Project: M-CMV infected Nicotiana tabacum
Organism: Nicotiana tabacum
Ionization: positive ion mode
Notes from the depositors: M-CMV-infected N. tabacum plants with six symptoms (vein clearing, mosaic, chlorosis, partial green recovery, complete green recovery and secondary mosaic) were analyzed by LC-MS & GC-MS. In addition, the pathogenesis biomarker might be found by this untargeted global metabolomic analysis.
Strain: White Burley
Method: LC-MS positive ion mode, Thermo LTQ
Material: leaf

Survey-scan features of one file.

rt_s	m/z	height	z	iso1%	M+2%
290	158.1	2.3e5	-	-	-
290	674.9	1.1e5	-	-	-
290	214.3	8.5e4	-	-	-
290	310.2	2.0e5	-	-	-
290	315.4	9.1e4	1	27	-
291	244.2	3.1e5	1	24	8
291	266.3	8.4e4	1	29	25
292	96.7	4.2e6	1	4	1
292	186.2	2.3e5	1	19	-
292	288.4	2.1e5	-	-	-
293	228.2	5.1e5	1	15	-
293	282.2	2.3e5	1	22	6
294	372.2	2.6e5	1	34	-
295	377.3	2.5e5	1	23	-
295	319.3	8.8e4	-	-	-
295	288.4	4.3e5	1	21	-
295	287.3	3.4e5	-	-	-
295	340.0	3.0e5	1	16	9
295	345.4	1.9e5	-	-	-
296	507.4	1.5e5	-	-	-
296	502.2	8.7e4	-	-	-
296	762.8	5.9e5	1	20	6
296	529.6	1.2e5	1	28	-
296	730.0	9.0e4	-	-	-
296	388.0	1.7e6	1	15	4
296	393.4	1.4e6	1	25	5
296	303.2	7.6e5	1	29	-
296	356.1	6.7e5	-	-	-
296	762.3	4.5e5	-	-	-
296	197.1	2.1e5	-	-	-
296	195.1	1.6e5	-	-	-
296	92.9	1.6e5	-	-	-
296	730.8	1.3e5	1	37	27
296	731.6	8.5e4	1	41	-
297	291.3	1.3e5	1	15	-
297	761.6	9.5e4	-	-	-
297	404.1	8.9e5	1	24	5
297	348.2	7.0e5	1	25	4
297	387.4	3.1e5	-	-	-
297	353.4	2.9e5	-	-	-
297	354.2	1.8e5	-	-	-
297	409.3	1.1e5	1	21	-
297	774.2	8.7e4	-	-	-
297	779.0	8.5e4	1	52	-
298	225.2	1.1e5	-	-	-
298	371.4	8.9e4	-	-	-
299	509.5	2.0e5	1	31	-
299	158.1	8.9e4	-	-	-
300	502.2	2.2e5	1	18	29
300	345.4	1.2e5	-	-	-
301	331.4	8.4e4	-	-	-
301	316.5	2.3e5	1	23	-
302	699.1	1.3e5	1	41	20
302	287.3	1.9e5	-	-	-
302	692.8	8.3e4	-	-	-
303	356.1	2.0e6	1	23	3
303	361.4	9.6e5	1	21	-
303	355.4	3.0e5	-	-	-
303	311.3	2.3e5	-	-	-
303	698.8	1.3e5	1	40	20
303	693.7	1.1e5	1	34	-
303	330.3	1.7e5	-	-	-
303	402.1	9.6e4	1	32	-
303	407.4	9.1e4	1	29	-
303	284.5	8.9e4	-	-	-
304	328.3	3.2e5	1	23	-
304	333.3	1.3e5	-	-	-
305	95.6	4.0e5	-	-	-
305	275.2	1.2e5	1	30	16
305	626.2	1.1e5	1	33	-
305	631.4	1.1e5	1	42	22
306	509.6	8.7e4	1	33	-
306	504.2	8.6e4	1	35	21
306	343.4	2.4e5	-	-	-
307	332.1	1.2e6	1	22	4
307	337.2	7.6e5	-	-	-
307	345.4	2.6e5	-	-	-
307	287.3	2.5e5	-	-	-
307	659.5	1.3e5	1	44	16
308	432.1	2.5e6	1	23	4
308	437.4	4.7e5	1	30	-
308	652.2	1.5e5	1	62	-
308	759.1	1.2e5	1	42	29
308	751.0	1.2e5	-	-	-
308	294.1	1.1e5	-	-	-
308	654.3	9.4e4	1	25	24
308	751.8	1.8e5	1	24	-
308	248.1	1.8e5	-	-	-
308	431.4	1.6e5	-	-	-
308	757.1	1.6e5	-	-	-
308	753.4	9.6e4	1	23	-
308	234.1	8.8e4	-	-	-
309	338.1	7.8e5	1	22	-
309	303.2	7.8e5	1	24	-
309	343.4	5.8e5	1	20	-
309	305.3	3.8e5	1	25	-
309	663.2	2.7e5	1	43	-
309	657.5	1.6e5	1	43	-
309	665.3	1.0e5	1	51	-
309	639.7	8.4e4	-	-	-
309	612.2	8.4e4	1	38	16
310	640.2	8.5e5	1	32	9
310	645.5	7.8e5	1	32	8
311	95.6	3.9e5	-	-	-
311	328.2	3.0e5	1	22	-
311	287.3	3.1e5	1	24	-
311	305.3	2.8e5	-	-	-
311	667.4	8.8e4	-	-	-
312	86.8	6.6e5	-	-	-
312	294.2	1.1e5	-	-	-
312	369.5	1.0e5	-	-	-
312	370.2	6.6e5	1	22	-
312	244.1	3.7e5	-	-	-
312	407.5	2.9e5	1	29	-
312	375.4	1.9e5	-	-	-
312	195.1	1.5e5	-	-	-
312	687.5	1.4e5	1	41	-
312	340.2	1.2e5	-	-	-
312	321.2	9.8e4	-	-	-
312	249.3	9.2e4	-	-	-
313	699.6	1.3e5	-	-	-
313	654.3	6.9e5	1	33	11
313	654.1	8.5e5	1	27	9
313	659.5	6.8e5	1	31	9
314	324.5	6.1e6	1	23	3
314	323.4	8.7e5	-	-	-
314	646.3	2.0e5	-	-	-
314	377.4	1.2e5	-	-	-
315	324.4	6.8e6	1	21	3
315	346.4	1.1e6	1	26	5
315	647.3	5.5e5	1	36	10
315	669.4	5.0e5	-	-	-
315	668.3	1.8e5	-	-	-
315	376.4	1.3e5	-	-	-
315	296.2	1.7e5	-	-	-
316	235.2	1.0e5	-	-	-
316	340.2	1.1e6	1	16	4
316	345.4	3.3e5	-	-	-
316	701.5	1.6e5	1	36	14
316	671.6	1.2e5	1	33	16
316	666.3	9.2e4	-	-	-
316	667.3	8.7e4	-	-	-
316	339.5	1.1e5	-	-	-
316	249.3	1.1e5	1	25	-
317	338.4	2.4e5	-	-	-
317	681.7	1.2e5	1	54	16
318	360.1	1.1e6	1	20	-
318	365.3	5.9e5	1	22	7
318	384.2	3.9e5	1	20	-
318	95.7	3.1e5	-	-	-
318	359.4	2.2e5	-	-	-
318	706.9	1.3e5	1	45	-
318	389.4	9.9e4	1	29	-
319	279.1	5.6e6	1	17	2
319	579.0	1.6e6	1	38	7
319	301.2	1.4e6	1	14	-
319	573.6	1.2e6	-	-	-
319	504.1	1.7e5	1	24	7
319	572.3	9.8e4	-	-	-
319	297.0	9.0e4	1	25	-
320	509.5	1.5e5	1	42	14
320	578.4	2.8e5	-	-	-
320	295.3	2.3e5	-	-	-
320	296.0	2.2e5	-	-	-
321	289.3	1.5e5	-	-	-
321	271.3	1.1e5	-	-	-
321	95.5	1.2e5	-	-	-
321	288.2	1.0e5	-	-	-
321	399.4	1.5e5	1	16	6
323	96.1	4.1e5	-	-	-
323	310.3	1.0e5	1	23	12
324	699.6	3.4e5	1	50	-
324	694.2	1.5e5	1	42	18
324	634.5	1.7e5	-	-	-
325	289.2	3.0e6	1	33	4
325	329.4	1.3e6	1	22	4
325	271.4	9.0e5	1	25	10
325	636.2	5.1e5	1	28	10
325	559.5	2.7e5	1	41	9
325	303.3	2.5e5	-	-	-
325	403.2	1.4e5	-	-	-
325	880.2	8.8e4	1	60	-
325	324.2	1.7e6	1	26	2
326	304.1	1.4e6	1	17	21
326	309.4	2.7e5	-	-	-
326	287.0	1.3e5	-	-	-
328	316.2	1.6e5	1	24	-
329	324.1	1.4e5	-	-	-
329	289.3	1.5e6	1	21	3
329	329.4	1.1e6	1	23	3
329	635.2	1.0e6	1	46	10
329	306.1	9.7e5	1	23	-
329	271.3	5.7e5	1	22	-
329	634.5	1.7e5	-	-	-
329	305.3	1.4e5	-	-	-
329	303.3	1.1e5	-	-	-
329	577.3	8.3e4	-	-	-
332	96.0	2.9e5	-	-	-
332	324.1	1.6e5	-	-	-
332	329.4	1.0e5	-	-	-
